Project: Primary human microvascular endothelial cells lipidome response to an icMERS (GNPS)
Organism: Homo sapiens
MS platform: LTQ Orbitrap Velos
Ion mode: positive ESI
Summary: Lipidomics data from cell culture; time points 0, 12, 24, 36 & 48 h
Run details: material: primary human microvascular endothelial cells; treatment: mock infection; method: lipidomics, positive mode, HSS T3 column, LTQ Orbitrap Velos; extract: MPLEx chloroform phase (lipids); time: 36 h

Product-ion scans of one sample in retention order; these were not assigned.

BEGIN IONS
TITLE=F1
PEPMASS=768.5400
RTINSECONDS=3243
146.9820 13
184.0736 100
185.0771 3
339.2896 9
340.2929 13
341.2960 7
563.5045 6
585.4854 16
625.5195 5
626.5229 8
627.5263 68
709.4789 11
768.5486 7
END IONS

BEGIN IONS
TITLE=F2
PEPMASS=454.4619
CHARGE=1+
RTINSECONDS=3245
123.1117 8
167.1272 9
191.2122 3
398.4171 3
401.3936 9
408.4922 4
419.4072 100
424.5169 8
436.4100 21
437.4114 44
END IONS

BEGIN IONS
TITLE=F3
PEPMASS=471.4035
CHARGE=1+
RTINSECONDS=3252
89.0270 4
113.1025 5
134.9974 46
201.1649 4
247.0777 36
358.0370 5
359.2396 100
END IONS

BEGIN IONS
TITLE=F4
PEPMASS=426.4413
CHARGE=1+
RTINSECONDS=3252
109.1002 28
179.0025 51
194.9964 100
197.0113 42
210.9904 71
213.0077 27
229.0023 29
247.0645 77
259.2073 33
261.0800 26
262.7716 23
263.0584 80
265.0749 89
277.0722 26
279.0536 31
279.0920 58
281.0706 31
295.0853 24
296.3349 34
300.3254 53
310.3077 21
329.1402 22
347.1559 26
370.4022 31
396.4197 75
408.4233 34
END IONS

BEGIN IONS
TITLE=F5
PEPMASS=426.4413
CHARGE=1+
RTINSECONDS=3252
140.1275 8
165.0914 9
178.9871 57
195.0990 24
197.0649 14
216.2419 10
234.1557 10
247.1653 45
259.2515 100
261.1611 59
263.2517 27
277.0707 30
279.1896 18
284.2929 11
286.2850 20
298.3710 17
329.0063 57
340.4012 8
345.2494 17
347.1226 21
354.4017 36
355.3214 12
371.3976 23
381.3853 9
384.4639 32
391.1328 10
394.6668 13
409.4730 87
END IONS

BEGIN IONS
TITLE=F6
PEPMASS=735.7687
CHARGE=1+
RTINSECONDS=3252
184.0736 100
185.0773 10
186.0780 4
361.2738 5
368.3891 63
369.3926 64
387.2898 4
END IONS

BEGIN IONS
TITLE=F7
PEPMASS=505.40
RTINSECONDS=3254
123.0915 8
137.0629 5
165.1553 12
183.2258 5
221.2454 3
239.1648 4
403.4942 4
431.4901 6
445.1795 3
447.5282 7
449.4687 26
459.4486 6
463.4783 3
469.6659 8
476.2538 4
487.5109 100
488.5497 7
END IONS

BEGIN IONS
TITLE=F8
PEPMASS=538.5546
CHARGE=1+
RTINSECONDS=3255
282.3435 3
310.3199 3
503.5238 4
520.5870 45
521.5300 100
END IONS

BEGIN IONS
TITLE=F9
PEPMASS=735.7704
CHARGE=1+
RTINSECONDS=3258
184.0736 70
185.0773 10
368.3891 100
END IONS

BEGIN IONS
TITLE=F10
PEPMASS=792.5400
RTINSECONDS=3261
184.0998 19
606.7043 3
607.6974 13
651.6298 100
END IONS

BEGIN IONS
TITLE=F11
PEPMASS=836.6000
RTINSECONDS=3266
184.0659 100
185.0316 20
186.0369 7
651.6443 82
738.8089 4
749.6459 3
END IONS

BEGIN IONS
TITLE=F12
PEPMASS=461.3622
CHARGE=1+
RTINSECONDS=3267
99.1249 47
113.1051 10
141.1265 83
149.0284 14
155.1501 63
167.1389 5
191.2164 6
289.1387 100
303.1477 83
307.2165 44
321.2387 35
403.3204 3
405.4229 3
443.4930 28
END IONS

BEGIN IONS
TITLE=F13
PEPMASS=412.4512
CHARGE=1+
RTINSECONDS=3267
156.1750 11
158.1543 1
160.1698 1
184.2064 2
212.2378 11
216.2332 1
240.2691 11
244.2636 1
268.3003 2
296.3316 11
300.3264 2
324.3636 1
341.3978 1
356.3892 4
394.4415 8
412.4516 100
END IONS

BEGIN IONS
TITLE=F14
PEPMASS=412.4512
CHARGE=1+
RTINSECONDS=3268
156.1886 10
184.2214 5
212.2515 20
240.3008 27
268.3342 9
296.3370 27
300.3483 7
301.2103 4
341.4224 14
394.4809 100
END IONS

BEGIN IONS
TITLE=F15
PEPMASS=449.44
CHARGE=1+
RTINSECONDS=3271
123.1136 9
137.1301 12
141.1289 10
151.1192 12
165.1670 10
169.1261 10
179.1724 9
193.1805 9
197.1773 13
211.1638 13
221.2596 9
225.1941 17
239.1992 20
253.2274 19
267.2601 24
281.2493 28
291.2101 18
295.2630 27
309.2982 33
323.3188 28
337.3361 20
351.3536 21
365.3779 27
375.4165 9
379.4109 17
393.4184 16
403.4721 15
431.4500 100
END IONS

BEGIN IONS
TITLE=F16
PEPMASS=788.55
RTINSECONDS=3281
120.9661 5
146.9820 19
164.0086 14
184.0736 100
185.0772 28
186.0780 22
187.0816 4
279.2687 4
583.5101 4
605.4910 20
625.5204 7
647.5014 33
729.4838 60
745.4781 10
788.5495 9
END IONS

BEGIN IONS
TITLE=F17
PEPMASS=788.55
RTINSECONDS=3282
184.0634 13
185.0430 4
603.6183 100
647.6264 14
729.5905 64
745.5779 13
END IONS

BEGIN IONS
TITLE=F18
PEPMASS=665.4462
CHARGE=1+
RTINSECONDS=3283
184.0083 3
309.2709 17
310.2850 3
370.9760 16
403.2746 4
459.3529 6
524.6445 3
553.4661 5
581.4863 4
607.5756 4
608.4609 10
609.5062 100
629.7119 3
630.6932 9
637.6619 3
646.6868 7
647.6571 39
648.5718 30
END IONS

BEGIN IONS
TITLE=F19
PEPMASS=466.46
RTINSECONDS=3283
95.0852 13
97.1011 9
98.0599 4
99.0803 14
109.1010 11
111.1168 6
123.1172 10
127.0755 23
137.1327 3
140.1080 6
144.1029 4
144.1385 4
151.1482 5
154.1227 21
200.2017 4
282.3170 8
294.3172 3
295.2998 4
298.3083 3
338.3807 4
340.3943 74
368.3516 6
420.3846 20
424.4537 11
438.4655 6
448.4135 16
448.4532 16
466.4600 100
END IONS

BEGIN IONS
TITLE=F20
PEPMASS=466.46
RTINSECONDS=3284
295.1622 5
340.3982 41
341.4077 6
366.4413 5
368.3639 25
410.4590 3
420.4313 10
430.4472 5
448.4966 67
449.4854 100
END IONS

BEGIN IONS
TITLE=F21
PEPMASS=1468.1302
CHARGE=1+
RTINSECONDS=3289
734.7632 100
735.6909 85
748.7307 14
749.7170 12
917.7479 5
918.7612 6
1410.1141 5
END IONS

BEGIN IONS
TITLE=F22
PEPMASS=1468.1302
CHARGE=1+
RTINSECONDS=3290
734.6218 100
735.5517 10
748.6425 14
917.6801 6
END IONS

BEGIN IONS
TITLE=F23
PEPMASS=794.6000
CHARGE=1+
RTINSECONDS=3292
184.0613 100
185.0283 16
186.0390 4
527.3273 3
611.4849 8
652.6458 6
653.5886 38
735.4982 37
END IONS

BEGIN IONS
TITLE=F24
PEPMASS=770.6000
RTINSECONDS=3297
184.0751 100
185.0910 26
186.0857 10
629.6121 7
727.5924 30
END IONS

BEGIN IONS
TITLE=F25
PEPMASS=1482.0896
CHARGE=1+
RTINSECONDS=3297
662.9391 4
716.6368 46
717.5692 32
730.6890 6
731.7804 11
734.6730 33
735.6068 67
736.6891 57
737.6912 22
746.5494 11
747.6055 91
748.6246 100
749.7063 61
750.6802 9
751.6165 5
762.8064 6
766.6621 62
767.6744 58
780.8401 7
833.7456 4
858.8527 7
900.7267 5
918.7443 8
929.7158 4
931.6494 5
932.5237 4
1423.3059 5
1424.2239 6
END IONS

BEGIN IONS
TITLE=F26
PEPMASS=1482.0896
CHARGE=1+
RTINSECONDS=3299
716.6696 42
730.6221 6
734.7010 66
735.7944 97
736.7063 54
745.7646 4
746.7079 72
747.7068 100
748.8241 75
749.7428 13
750.7975 7
760.8356 12
761.8053 10
762.7655 10
766.7091 57
780.8424 5
917.5452 3
918.8853 4
929.8494 5
930.8104 5
931.8541 3
949.8496 4
1114.8322 4
1423.2728 17
END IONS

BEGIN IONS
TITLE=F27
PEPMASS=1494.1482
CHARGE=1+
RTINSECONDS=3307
734.6619 90
735.5973 17
748.6614 13
760.6617 100
761.6221 18
774.6977 14
917.6840 6
943.7019 6
1435.1863 5
END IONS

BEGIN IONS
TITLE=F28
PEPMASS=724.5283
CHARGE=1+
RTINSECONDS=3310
361.3214 31
364.2558 100
583.5286 4
668.3689 4
706.5565 15
END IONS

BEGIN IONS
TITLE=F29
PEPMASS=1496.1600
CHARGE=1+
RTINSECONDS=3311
734.6912 54
735.6648 86
736.6211 50
748.6760 7
749.6771 14
750.7271 7
760.7001 55
761.6803 100
762.6420 57
774.6564 7
775.6744 14
776.6804 8
918.7426 6
919.7185 4
944.7479 5
945.7661 4
1437.1351 10
END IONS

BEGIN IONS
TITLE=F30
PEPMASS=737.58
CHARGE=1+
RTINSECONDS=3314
184.0689 100
185.0568 39
186.0615 29
187.1107 4
END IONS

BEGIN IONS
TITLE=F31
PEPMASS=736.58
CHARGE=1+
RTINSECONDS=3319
184.0914 100
185.0721 31
186.0724 11
END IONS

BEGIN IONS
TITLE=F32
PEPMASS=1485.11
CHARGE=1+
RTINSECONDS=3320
693.7843 17
694.6888 28
716.7460 32
717.7034 12
718.6866 69
719.7163 100
731.8198 11
732.8835 47
733.7251 23
735.8281 15
737.8060 19
748.6441 23
760.6608 14
761.6887 32
767.7844 14
768.7782 49
769.8750 43
780.9179 19
792.7858 16
793.9138 11
795.0145 18
934.6393 59
955.9951 22
976.8617 51
1023.8196 10
1104.8822 74
1177.8564 18
1246.8828 15
END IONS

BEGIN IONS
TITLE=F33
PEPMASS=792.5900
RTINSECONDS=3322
184.0977 75
526.3692 6
552.3981 4
605.6056 4
606.6674 7
607.6259 27
651.6005 100
734.6407 13
END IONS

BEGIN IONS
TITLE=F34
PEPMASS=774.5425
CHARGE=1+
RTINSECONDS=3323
91.0540 9
93.0697 9
95.0855 8
105.0699 8
107.0855 6
117.0699 5
119.0856 10
121.1014 5
131.0858 8
133.1014 7
135.1170 3
145.1016 6
147.1171 4
157.1015 3
159.1169 3
161.1327 3
171.1173 3
184.0737 87
185.0774 17
186.0782 4
198.0894 13
292.3005 17
385.2746 100
390.2773 25
END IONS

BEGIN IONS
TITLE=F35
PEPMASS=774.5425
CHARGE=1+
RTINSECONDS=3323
184.0823 5
385.2962 33
390.2760 100
633.5699 6
756.5757 12
END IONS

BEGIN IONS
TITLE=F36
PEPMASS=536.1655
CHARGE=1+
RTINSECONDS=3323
147.0659 11
149.0451 55
167.0556 9
221.0848 13
223.0638 12
225.0431 4
239.0952 5
281.0513 100
299.0621 89
326.9662 12
341.0184 16
344.9769 21
355.0709 3
359.0288 14
415.0371 57
END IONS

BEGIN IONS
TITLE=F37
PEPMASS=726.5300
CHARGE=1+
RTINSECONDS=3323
361.2838 18
362.3260 35
363.3591 22
364.3247 82
365.2756 100
366.2573 48
585.6250 4
707.5850 11
708.5697 33
END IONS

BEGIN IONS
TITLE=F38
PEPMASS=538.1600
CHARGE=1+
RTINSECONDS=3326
147.0659 19
149.0451 91
150.0439 11
151.0419 28
167.0556 15
221.0851 18
223.0653 14
225.0523 8
281.0515 89
282.0519 41
283.0487 100
299.0620 77
300.0627 32
301.0594 92
326.9654 8
328.9638 21
341.0179 7
342.0182 5
343.0163 23
344.9760 14
345.9770 9
346.9748 32
357.0686 6
359.0283 7
361.0269 19
415.0370 11
416.0371 13
417.0355 82
END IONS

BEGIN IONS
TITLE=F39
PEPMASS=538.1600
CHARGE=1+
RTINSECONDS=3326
281.0883 7
282.0906 4
283.0258 10
505.0785 41
521.0999 100
END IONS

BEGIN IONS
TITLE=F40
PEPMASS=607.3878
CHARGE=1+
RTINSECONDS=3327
327.0788 6
383.1410 34
439.2036 90
495.2664 100
551.3298 4
END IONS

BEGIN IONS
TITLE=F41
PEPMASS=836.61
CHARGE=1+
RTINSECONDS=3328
184.0413 100
227.1931 6
255.2209 14
283.2534 17
311.2841 14
651.5771 15
END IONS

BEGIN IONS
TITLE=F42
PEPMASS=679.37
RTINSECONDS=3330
305.2985 22
322.0117 46
323.3416 92
567.4420 3
622.7313 4
623.4005 37
660.7122 6
662.2194 100
END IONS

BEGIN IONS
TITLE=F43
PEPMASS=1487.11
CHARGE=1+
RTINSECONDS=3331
718.6939 47
719.7849 79
732.8801 9
756.6565 4
768.5997 84
769.6883 100
782.7046 8
783.8011 13
804.9888 3
872.8333 4
902.5614 7
910.7854 3
950.7756 3
952.8085 7
1127.9325 8
1140.0509 3
1347.0881 6
1427.4480 5
1428.3163 18
1442.6483 3
1443.9851 4
END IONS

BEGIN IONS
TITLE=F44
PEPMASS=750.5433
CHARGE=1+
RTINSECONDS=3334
361.3353 24
362.4253 4
364.3082 100
365.2663 4
387.3378 48
390.2771 92
609.6115 27
732.6453 29
END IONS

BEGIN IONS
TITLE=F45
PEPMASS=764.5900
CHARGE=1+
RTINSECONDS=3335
124.9999 4
184.0737 100
185.0774 43
186.0780 46
187.0815 11
END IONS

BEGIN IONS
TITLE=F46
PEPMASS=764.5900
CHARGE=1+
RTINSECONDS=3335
184.0588 100
185.0436 53
186.0516 53
187.0656 14
623.6879 3
721.2420 3
END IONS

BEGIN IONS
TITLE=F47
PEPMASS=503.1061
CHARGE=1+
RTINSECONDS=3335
147.0658 18
149.0452 100
167.0558 15
221.0847 21
225.0439 3
239.0950 8
264.2689 6
281.0513 65
299.0622 61
324.9869 4
326.9662 26
341.0188 10
344.9769 42
359.0301 12
415.0376 12
END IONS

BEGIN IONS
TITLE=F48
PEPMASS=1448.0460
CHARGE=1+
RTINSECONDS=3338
361.2438 9
364.2467 23
583.5635 11
706.6388 5
724.5667 100
946.9056 18
END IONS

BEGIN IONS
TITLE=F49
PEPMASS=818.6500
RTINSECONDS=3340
184.0696 86
552.3326 8
631.6128 3
632.7390 5
633.6373 54
677.5518 100
758.5873 4
759.5871 14
760.6317 13
END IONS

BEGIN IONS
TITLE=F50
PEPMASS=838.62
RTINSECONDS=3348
184.0603 48
185.0854 10
186.1452 5
653.5835 100
END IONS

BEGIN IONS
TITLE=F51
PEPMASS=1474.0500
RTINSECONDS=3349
364.3344 55
377.3319 7
390.3387 33
446.2651 10
484.3757 15
583.5386 9
609.8466 10
638.8403 15
705.2539 10
706.7640 61
714.8046 12
720.7852 30
724.5428 100
744.6679 12
750.5493 69
751.3741 26
766.9547 6
768.6617 91
782.8053 29
892.7970 8
896.0201 11
951.9242 10
972.9991 55
973.6193 7
1216.8888 15
1376.2800 9
1415.1976 8
1456.1340 8
END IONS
